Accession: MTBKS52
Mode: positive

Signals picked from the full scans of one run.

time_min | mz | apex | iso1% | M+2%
0.94 | 1049.314 | 6.8e1 | - | -
0.94 | 696.219 | 6.6e1 | - | -
0.94 | 109.028 | 5.5e1 | - | -
0.94 | 152.056 | 5.3e1 | - | -
0.94 | 1750.528 | 4.7e1 | - | -
0.95 | 1066.312 | 7.6e1 | - | -
0.95 | 381.546 | 6.6e1 | - | -
0.95 | 576.095 | 6.3e1 | - | -
0.95 | 396.031 | 5.6e1 | - | -
0.95 | 1543.366 | 4.4e1 | - | -
0.95 | 115.037 | 3.8e1 | - | -
0.95 | 1054.297 | 3.4e1 | - | -
0.95 | 644.176 | 3.4e1 | - | -
0.96 | 455.008 | 3.2e1 | - | -
0.96 | 1223.229 | 2.1e1 | - | -
0.97 | 157.012 | 5.9e1 | - | -
0.97 | 613.158 | 5.0e1 | - | -
0.97 | 799.119 | 4.5e1 | - | -
0.97 | 519.001 | 3.5e1 | - | -
0.98 | 553.062 | 4.8e1 | - | -
0.98 | 861.101 | 3.8e1 | - | -
0.98 | 874.077 | 2.9e1 | - | -
0.99 | 261.051 | 7.5e1 | - | -
0.99 | 203.054 | 3.1e1 | - | -
0.99 | 105.110 | 1.7e1 | - | -
1.00 | 174.889 | 2.0e1 | - | -
1.00 | 337.068 | 2.0e1 | - | -
1.01 | 501.031 | 7.3e1 | - | -
1.01 | 613.148 | 3.8e1 | - | -
1.01 | 291.021 | 2.6e1 | - | -
1.01 | 219.026 | 2.2e1 | - | -
1.01 | 248.043 | 1.6e1 | - | -
1.02 | 495.018 | 3.7e1 | - | -
1.03 | 463.065 | 3.4e1 | - | -
1.03 | 133.054 | 1.5e1 | - | -
1.04 | 531.060 | 3.3e1 | - | -
1.04 | 797.119 | 2.3e1 | - | -
1.05 | 354.102 | 1.7e1 | - | -
1.06 | 494.020 | 2.2e1 | - | -
1.06 | 337.062 | 2.1e1 | - | -
1.06 | 486.041 | 1.7e1 | - | -
1.07 | 127.040 | 4.6e1 | - | -
1.07 | 115.037 | 1.8e1 | - | -
1.09 | 113.960 | 1.7e1 | - | -
1.09 | 203.055 | 1.6e1 | - | -
1.10 | 227.018 | 5.3e1 | - | -
1.10 | 275.993 | 3.3e1 | - | -
1.11 | 118.085 | 2.7e1 | - | -
1.12 | 286.920 | 1.4e1 | - | -
1.12 | 102.052 | 1.2e1 | - | -
1.12 | 169.014 | 4.4e1 | - | -
1.12 | 280.946 | 2.6e1 | - | -
1.12 | 368.008 | 1.6e1 | - | -
1.12 | 219.019 | 1.4e1 | - | -
1.12 | 278.968 | 1.3e1 | - | -
1.13 | 125.021 | 1.3e1 | - | -
1.14 | 366.109 | 3.1e1 | - | -
1.14 | 210.944 | 1.5e1 | - | -
1.14 | 115.043 | 1.3e1 | - | -
1.14 | 254.979 | 1.3e1 | - | -
1.15 | 113.024 | 1.7e1 | - | -
1.15 | 348.077 | 1.7e1 | - | -
1.16 | 205.955 | 3.5e1 | - | -
1.16 | 138.059 | 2.1e1 | - | -
1.16 | 145.050 | 1.4e1 | - | -
1.17 | 134.042 | 2.3e1 | - | -
1.18 | 543.129 | 2.3e1 | - | -
1.18 | 259.953 | 1.2e1 | - | -
1.18 | 141.957 | 2.0e1 | - | -
1.21 | 362.999 | 5.5e1 | - | -
1.22 | 147.075 | 2.8e1 | - | -
1.22 | 113.963 | 2.0e1 | - | -
1.23 | 325.046 | 6.7e1 | - | -
1.23 | 276.120 | 4.7e1 | - | -
1.23 | 494.003 | 1.3e1 | - | -
1.24 | 130.964 | 1.6e1 | - | -
1.27 | 127.036 | 2.1e1 | - | -
1.28 | 383.075 | 3.8e1 | - | -
1.28 | 366.118 | 1.3e1 | - | -
1.29 | 365.102 | 7.5e1 | - | -
1.29 | 277.102 | 4.5e1 | - | -
1.31 | 152.057 | 6.9e1 | - | -
1.31 | 127.041 | 2.1e1 | - | -
1.32 | 460.196 | 3.0e1 | - | -
1.32 | 115.037 | 2.0e1 | - | -
1.32 | 147.076 | 2.0e1 | - | -
1.33 | 261.059 | 6.6e1 | - | -
1.33 | 112.051 | 3.4e1 | - | -
1.33 | 130.091 | 2.5e1 | - | -
1.33 | 101.026 | 2.0e1 | - | -
1.34 | 136.062 | 7.2e1 | - | -
1.34 | 189.038 | 2.7e1 | - | -
1.34 | 158.962 | 1.9e1 | - | -
1.35 | 129.014 | 2.4e1 | - | -
1.36 | 275.991 | 1.5e1 | - | -
1.37 | 113.967 | 2.1e1 | - | -
1.38 | 158.966 | 3.0e1 | - | -
1.38 | 130.967 | 2.0e1 | - | -
1.38 | 396.028 | 1.7e1 | - | -
1.39 | 130.047 | 3.6e1 | - | -
